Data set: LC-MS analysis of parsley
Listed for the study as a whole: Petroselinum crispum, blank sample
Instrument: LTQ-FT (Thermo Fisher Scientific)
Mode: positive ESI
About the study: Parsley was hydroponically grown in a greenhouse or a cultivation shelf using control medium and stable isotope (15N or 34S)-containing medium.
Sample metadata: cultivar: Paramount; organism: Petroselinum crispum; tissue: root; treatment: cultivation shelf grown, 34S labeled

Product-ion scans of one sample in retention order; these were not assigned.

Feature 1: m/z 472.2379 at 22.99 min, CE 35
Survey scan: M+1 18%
MZ         intensity
=====================
264.0498   100
295.1100   53
462.6778   19
454.1657   16
455.0719   16
174.0699   15
339.9104   13
425.8983   11
449.1176   9
277.1691   8
341.0491   8
375.1641   5
241.2465   5
245.2976   4
361.9860   4
357.7084   3
165.1933   3
336.3311   3

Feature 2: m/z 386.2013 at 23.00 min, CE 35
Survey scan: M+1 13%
MZ         intensity
=====================
295.0643   100
368.2334   53
339.9422   39
363.3426   31
324.3801   29
253.2276   27
342.2468   27
345.1860   25
369.1885   24
314.3288   21
321.8674   20
323.2178   20
321.1418   20
296.1676   16
319.6671   13
277.1583   12
341.2691   10
255.1893   10

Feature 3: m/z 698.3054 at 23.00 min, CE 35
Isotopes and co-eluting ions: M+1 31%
MZ         intensity
=====================
680.2770   100
688.5619   65
527.2355   45
678.2368   43
521.9796   43
432.3401   34
569.3206   33
606.9180   25
662.5501   24
433.9770   16
498.1063   14
462.9799   13

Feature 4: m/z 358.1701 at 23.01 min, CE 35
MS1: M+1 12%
MZ         intensity
=====================
325.0204   100
342.8675   87
324.3341   38
342.1221   23
288.9243   20
294.2532   18
297.0668   17
307.0029   11
259.0854   10
198.0977   8
162.9585   6
316.3749   5
180.1368   5
271.0785   5
211.0569   5
260.0671   4
305.8939   4
144.9797   4

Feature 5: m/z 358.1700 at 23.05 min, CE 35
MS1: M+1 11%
MZ         intensity
=====================
294.9908   100
340.6687   61
294.2718   23
208.9484   14
115.0084   8
149.9352   3
179.0353   3

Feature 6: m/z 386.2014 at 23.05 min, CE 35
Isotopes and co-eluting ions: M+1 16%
MZ         intensity
=====================
368.2179   100
340.1118   89
342.1324   78
295.1076   71
178.0249   55
156.1753   29
358.3718   25
350.0771   23
351.3352   22
362.8064   21
244.1267   20
214.7699   20
377.7505   20
132.9584   19
285.8450   18
324.3477   17
322.1979   17
313.8276   17

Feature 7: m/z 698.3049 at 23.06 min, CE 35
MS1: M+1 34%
MZ         intensity
=====================
653.9120   100
565.1658   85
600.1329   65
623.2040   64
582.4537   50
638.0823   48
633.2528   42
535.3312   39
662.0731   26
510.7246   21
238.9907   11

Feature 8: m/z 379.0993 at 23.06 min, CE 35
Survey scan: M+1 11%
MZ         intensity
=====================
360.9608   100
279.0916   27
333.3220   25
356.7364   25
262.7197   25
260.9211   20
259.3042   17
303.7603   11
232.1760   10
314.2727   9
180.1977   9
343.2410   8
305.2694   7
197.9363   7
319.1038   7
249.1470   7
321.2072   6
283.2186   6

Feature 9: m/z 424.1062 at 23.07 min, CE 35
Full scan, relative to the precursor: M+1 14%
MZ         intensity
=====================
261.9993   100
172.9971   33
406.2299   9
227.0885   3

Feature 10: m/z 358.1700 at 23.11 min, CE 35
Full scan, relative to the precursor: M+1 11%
MZ         intensity
=====================
294.8780   100
340.7539   46
258.8694   32
208.8670   12
114.9964   7
258.0283   6
226.1243   3

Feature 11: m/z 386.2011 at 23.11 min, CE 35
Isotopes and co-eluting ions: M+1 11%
MZ         intensity
=====================
368.0975   100
328.2227   38
370.8661   37
296.1956   29
369.1770   26
294.8110   23
281.2797   22
241.1859   20
285.9370   19
237.0145   18
342.0899   16
377.0714   15
258.8896   14
314.2805   14
134.0114   13
214.7468   12
344.2287   12
115.0541   11

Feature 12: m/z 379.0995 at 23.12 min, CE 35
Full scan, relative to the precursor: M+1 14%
MZ         intensity
=====================
360.7718   100
247.0797   45
278.9953   30
314.6826   24
260.9771   20
296.9361   16
335.1379   13
333.1516   13
248.7872   13
128.8881   11
215.0689   9
305.3451   9
241.0922   9
158.9810   9
351.1060   9
258.9655   8
288.8572   7
323.2446   6

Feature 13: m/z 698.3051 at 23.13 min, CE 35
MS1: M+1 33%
MZ         intensity
=====================
533.9742   100
511.2130   81
519.4465   80
565.9132   58
581.2159   54
565.0799   48
632.0706   41
471.4907   35
569.2308   33

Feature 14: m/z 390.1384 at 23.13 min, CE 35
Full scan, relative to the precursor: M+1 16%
MZ         intensity
=====================
372.1908   100
210.0227   22
228.0596   14
192.0165   5
328.2760   4

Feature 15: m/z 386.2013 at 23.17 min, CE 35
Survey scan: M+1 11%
MZ         intensity
=====================
208.8567   100
324.9235   52
162.9088   30
370.8877   23
144.9585   9
369.9182   6
344.0480   6
300.1039   4

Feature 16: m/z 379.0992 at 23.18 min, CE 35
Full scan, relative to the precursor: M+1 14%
MZ         intensity
=====================
360.9840   100
261.1807   46
247.0370   40
313.8798   30
333.1819   29
313.1018   23
181.1484   16
320.0681   14
273.2362   14
145.1448   14
342.1718   13
369.8047   12
130.0141   11
347.0961   11
303.2805   11
297.0372   10
289.1906   9
278.7388   9

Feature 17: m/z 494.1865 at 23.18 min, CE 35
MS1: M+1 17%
MZ         intensity
=====================
332.2247   100
476.2514   53
314.1993   27
169.9939   21
151.9048   11

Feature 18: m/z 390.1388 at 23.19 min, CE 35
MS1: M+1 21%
MZ         intensity
=====================
372.1938   100
210.0287   19
228.1368   14
328.2606   4
192.1277   4

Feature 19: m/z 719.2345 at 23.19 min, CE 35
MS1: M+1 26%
MZ         intensity
=====================
701.0949   100
247.1755   96
586.5152   91
587.1608   85
474.3706   82
556.4534   73
518.8322   68
590.4282   65
637.6168   46
559.1638   37

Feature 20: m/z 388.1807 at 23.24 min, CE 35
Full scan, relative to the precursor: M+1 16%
MZ         intensity
=====================
208.8866   100
324.9439   64
162.8630   37
370.7798   27
145.0506   19
369.7385   13

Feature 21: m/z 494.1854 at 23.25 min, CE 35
MZ         intensity
=====================
332.1859   100
476.2140   51
314.2158   31
170.1058   23
152.0171   9

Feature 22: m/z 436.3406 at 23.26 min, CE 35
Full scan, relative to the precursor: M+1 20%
MZ         intensity
=====================
391.0414   100
390.2889   6
347.9585   3

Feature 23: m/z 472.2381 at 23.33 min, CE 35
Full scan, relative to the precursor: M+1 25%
MZ         intensity
=====================
264.1811   100
294.9683   47
454.4794   34
339.9314   29
258.8588   28
406.0872   17
326.3711   10
174.1012   9
366.2927   8
292.1257   8
407.2883   8
370.1861   7
273.7578   7
418.3361   6
135.8905   6
430.2550   6
409.9518   5
349.0408   4

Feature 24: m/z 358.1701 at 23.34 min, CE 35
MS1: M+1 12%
MZ         intensity
=====================
324.8436   100
343.1236   34
341.7684   15
288.9033   14
306.8292   10
296.1177   9
198.0825   9
297.0301   7
294.3522   7
127.0156   6
340.7278   5
180.1336   5
295.2838   5
260.9621   3
330.1564   3

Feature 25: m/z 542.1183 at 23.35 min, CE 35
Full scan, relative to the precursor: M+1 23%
MZ         intensity
=====================
338.0551   100
413.1758   75
310.0400   10
524.3188   10
321.0912   7
233.0212   5

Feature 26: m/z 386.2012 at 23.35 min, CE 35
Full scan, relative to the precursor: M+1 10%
MZ         intensity
=====================
208.8919   100
370.3369   59
162.9527   49
325.0469   49
145.0392   17
300.1771   15
347.0238   11
208.1692   10
226.0871   9
371.3162   6
365.7672   6
239.0081   6
362.0741   5
344.1741   4
295.0054   4
327.9980   3
161.8019   3
289.1508   3

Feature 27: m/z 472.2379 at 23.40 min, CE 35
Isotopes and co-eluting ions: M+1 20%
MZ         intensity
=====================
264.1927   100
295.0652   50
454.0446   19
382.8485   14
340.3785   10
339.6860   10
240.8759   8
261.2538   7
413.4514   6
427.4499   6
169.1118   6
174.1087   6
384.0667   6
208.8379   6
411.8612   5
398.4503   5
323.8796   5
341.1227   4

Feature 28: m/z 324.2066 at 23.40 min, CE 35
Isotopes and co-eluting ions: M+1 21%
MZ         intensity
=====================
268.1586   100
212.1457   3

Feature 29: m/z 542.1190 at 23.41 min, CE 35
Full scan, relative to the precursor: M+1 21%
MZ         intensity
=====================
338.2075   100
413.1472   79
310.1635   11
524.2352   11
233.0574   6
321.1019   6

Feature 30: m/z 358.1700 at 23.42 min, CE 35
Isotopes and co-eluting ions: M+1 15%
MZ         intensity
=====================
324.8620   100
343.0064   75
342.1964   25
341.1616   13
294.1926   12
289.0976   12
294.8157   12
306.9219   10
324.1055   9
180.0109   8
258.8314   7
296.0090   7
198.1702   7
276.8538   6
162.9240   5
316.1386   5
313.9060   5
260.0776   4

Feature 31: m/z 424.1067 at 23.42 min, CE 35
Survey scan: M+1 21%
MZ         intensity
=====================
262.0556   100
172.9494   28
406.2177   11
388.2692   3

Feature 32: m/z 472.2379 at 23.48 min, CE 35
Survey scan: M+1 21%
MZ         intensity
=====================
264.1445   100
295.0058   17
339.8008   17
174.1482   11
208.7813   8
259.1288   8
453.8100   4
240.7753   4
426.0788   4
223.0626   3
277.1842   3

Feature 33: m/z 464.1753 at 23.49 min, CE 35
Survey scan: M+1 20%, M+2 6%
MZ         intensity
=====================
332.2001   100
446.2263   8
314.2451   8
170.0509   6

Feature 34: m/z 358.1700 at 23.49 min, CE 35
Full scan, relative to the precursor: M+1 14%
MZ         intensity
=====================
295.0738   100
340.8316   51
258.7888   44
340.0518   20
208.8043   16
227.0483   8
114.8961   7
150.1563   4
240.9875   4

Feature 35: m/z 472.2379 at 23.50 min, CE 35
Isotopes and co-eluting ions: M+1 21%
MZ         intensity
=====================
264.1611   100
295.1563   35
454.9423   12
455.5429   12
429.3149   11
369.2762   11
354.8855   11
427.2227   10
265.2452   10
296.1354   8
431.8984   8
173.9280   8
364.3714   6
412.6792   6
281.1458   5
339.8429   5
259.2068   5
340.9190   4

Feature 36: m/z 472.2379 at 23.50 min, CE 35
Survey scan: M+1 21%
MZ         intensity
=====================
293.9573   100
456.0360   94
264.1734   91
265.1160   69
428.2583   63
296.1964   55
456.9871   55
325.1774   53
312.2424   50
341.9118   46
289.0258   43
356.1851   42
145.0110   40
266.2545   37
133.9207   32
295.2102   29
301.1320   29
259.7386   23

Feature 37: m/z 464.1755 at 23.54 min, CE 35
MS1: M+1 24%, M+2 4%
MZ         intensity
=====================
332.1933   100
314.1759   9
446.3456   8
170.0117   5

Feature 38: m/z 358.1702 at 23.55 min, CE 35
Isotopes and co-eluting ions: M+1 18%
MZ         intensity
=====================
294.9385   100
258.8671   30
294.2806   15
208.9473   11
227.0272   10
115.0374   7
258.0667   7
162.9400   4
276.9227   4
225.9896   4

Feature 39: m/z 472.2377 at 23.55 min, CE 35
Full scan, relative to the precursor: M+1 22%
MZ         intensity
=====================
264.0612   100
294.6859   25
454.3910   15
339.8407   14
265.1335   13
455.3719   13
175.0870   11
340.9436   11
427.1989   10
385.1363   7
426.1837   7
258.8401   6
399.0901   5
324.8934   5
224.2100   5
133.1411   4
354.8673   4
296.2170   4

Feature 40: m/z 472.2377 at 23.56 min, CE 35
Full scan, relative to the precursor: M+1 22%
MZ         intensity
=====================
312.0479   100
264.9687   90
456.1255   67
294.0978   41
264.0131   35
311.2805   32
345.0894   21
359.7367   19
265.9705   18
428.1103   15
369.3740   15
162.9447   15
295.0756   15
340.1365   14
324.7879   14
284.0350   13
414.7338   13
303.2426   13

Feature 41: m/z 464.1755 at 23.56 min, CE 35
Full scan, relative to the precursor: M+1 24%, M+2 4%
MZ         intensity
=====================
332.1905   100
333.2244   37
446.2568   8
314.1801   7
170.0392   5
315.2816   4
447.2853   4

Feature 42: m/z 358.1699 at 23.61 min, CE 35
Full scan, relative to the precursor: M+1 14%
MZ         intensity
=====================
294.8370   100
340.6576   45
227.0053   12
208.8030   11
339.8583   9
115.0039   4
178.8426   4

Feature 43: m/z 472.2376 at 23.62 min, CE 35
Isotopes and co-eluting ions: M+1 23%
MZ         intensity
=====================
264.2339   100
265.0985   32
174.0105   20
295.1423   19
258.8484   13
133.1217   13
296.1257   10
345.6632   9
360.8190   9
340.8731   9
419.2621   9
458.4151   8
454.3676   8
426.5229   8
387.0323   7
385.0335   7
399.3183   7
339.6802   6

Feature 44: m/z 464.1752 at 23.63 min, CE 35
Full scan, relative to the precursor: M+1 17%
MZ         intensity
=====================
332.1917   100
314.2575   10
446.3074   9
170.1167   5

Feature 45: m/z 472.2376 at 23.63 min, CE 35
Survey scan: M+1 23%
MZ         intensity
=====================
311.8619   100
294.0861   82
324.7326   38
456.2622   24
455.1577   22
265.2485   20
288.8827   16
264.2779   15
370.0406   13
374.3187   12
265.9711   11
310.9124   10
393.3182   9
439.0610   8
340.7496   8
358.1867   7
401.2916   7
356.2643   7

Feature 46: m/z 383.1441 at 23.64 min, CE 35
MZ         intensity
=====================
365.1947   100
263.1837   64
221.0928   13
347.2036   12
245.1492   9
203.0405   9
217.1733   6
227.1134   6
348.2491   5
329.1999   4

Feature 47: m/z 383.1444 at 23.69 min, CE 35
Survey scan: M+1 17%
MZ         intensity
=====================
365.2082   100
263.1121   53
347.1180   13
221.0752   10
245.0786   7
203.0523   6
217.1623   5
348.1931   5
227.1583   4
144.9429   4
329.2132   3

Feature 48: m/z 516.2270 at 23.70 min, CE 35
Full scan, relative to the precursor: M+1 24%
MZ         intensity
=====================
205.0195   100
336.2191   20
498.1356   16
384.9531   15
233.0932   15
398.3283   12
294.0193   11
451.2579   8
423.3635   7
400.8987   7
499.3665   6
354.1967   6
387.0136   6
397.0926   5
345.0410   5
506.3197   4
253.0637   4
286.0756   4

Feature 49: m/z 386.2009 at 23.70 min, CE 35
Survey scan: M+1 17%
MZ         intensity
=====================
368.1000   100
295.9977   50
339.9540   31
237.0333   28
341.9568   24
253.8902   24
370.7997   22
258.9854   22
223.7638   20
340.7031   16
326.1740   13
298.1788   13
248.0280   13
270.3101   12
178.8301   12
118.0988   11
178.0461   11
294.9644   10

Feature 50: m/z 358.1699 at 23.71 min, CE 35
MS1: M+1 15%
MZ         intensity
=====================
324.8688   100
342.9646   82
341.9726   68
306.9369   17
288.9523   13
163.0259   12
324.2190   12
198.1173   9
296.2862   9
258.7567   7
179.9886   7
306.3184   7
132.0387   6
297.1022   6
260.8565   6
116.0246   6
350.8882   6
259.8247   5

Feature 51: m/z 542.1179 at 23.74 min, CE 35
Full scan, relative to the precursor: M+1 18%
MZ         intensity
=====================
338.0825   100
413.1798   71
524.3079   11
310.0653   10
233.1386   7
321.0723   5

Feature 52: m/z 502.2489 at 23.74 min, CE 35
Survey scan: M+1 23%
MZ         intensity
=====================
484.2608   100
326.2366   58
331.7505   38
456.3879   31
325.0645   30
483.4256   29
370.6748   29
239.1906   26
209.0056   22
414.4072   21
485.4583   18
362.1193   18
366.0649   16
458.2028   16
352.6875   15
160.9227   13
376.7439   11
302.0761   11

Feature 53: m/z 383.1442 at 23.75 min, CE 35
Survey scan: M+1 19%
MZ         intensity
=====================
365.1700   100
263.1021   61
347.1852   12
203.1680   10
221.1356   10
245.0453   10
348.1904   7
217.1098   7
227.0485   6
329.2342   5
145.0412   3

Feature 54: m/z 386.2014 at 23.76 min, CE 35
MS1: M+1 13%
MZ         intensity
=====================
368.2115   100
377.1953   18
324.3858   14
366.0602   11
245.1920   11
259.0116   11
345.1777   11
314.1635   11
310.2883   9
210.1844   9
341.1960   9
342.1487   9
264.2682   8
224.0614   7
312.2312   7
352.1958   7
294.9985   7
247.3034   6

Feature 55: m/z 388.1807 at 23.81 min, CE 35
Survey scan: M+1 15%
MZ         intensity
=====================
324.9940   100
208.7745   96
162.8651   23
370.8407   22
370.0945   9
144.9683   7

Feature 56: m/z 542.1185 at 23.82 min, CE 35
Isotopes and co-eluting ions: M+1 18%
MZ         intensity
=====================
338.1303   100
413.0586   75
524.2642   12
310.1196   11
233.0409   6
321.0841   5

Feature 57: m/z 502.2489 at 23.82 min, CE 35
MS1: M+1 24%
MZ         intensity
=====================
325.1799   100
456.0809   61
484.3849   51
326.1877   40
435.7823   27
485.3174   23
273.2666   20
209.0977   20
443.0415   18
307.0153   18
466.0201   17
371.7572   16
458.2021   15
335.2850   13
370.1098   12
304.1162   12
202.7576   11
414.9195   11

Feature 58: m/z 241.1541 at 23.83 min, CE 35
MZ         intensity
=====================
196.1161   100
128.1245   31
83.9557    22
144.0012   15
213.1608   5
168.0980   5
223.0122   5
195.1275   4
98.0078    3

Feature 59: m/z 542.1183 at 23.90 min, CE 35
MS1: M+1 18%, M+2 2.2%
MZ         intensity
=====================
338.0515   100
413.0840   73
524.2170   12
310.0807   12
233.0453   7
321.1717   4

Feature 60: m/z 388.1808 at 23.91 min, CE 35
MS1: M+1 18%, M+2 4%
MZ         intensity
=====================
324.9659   100
208.9659   69
162.9121   26
370.4460   23
371.1451   12
144.9897   9
369.4476   8
182.1180   4
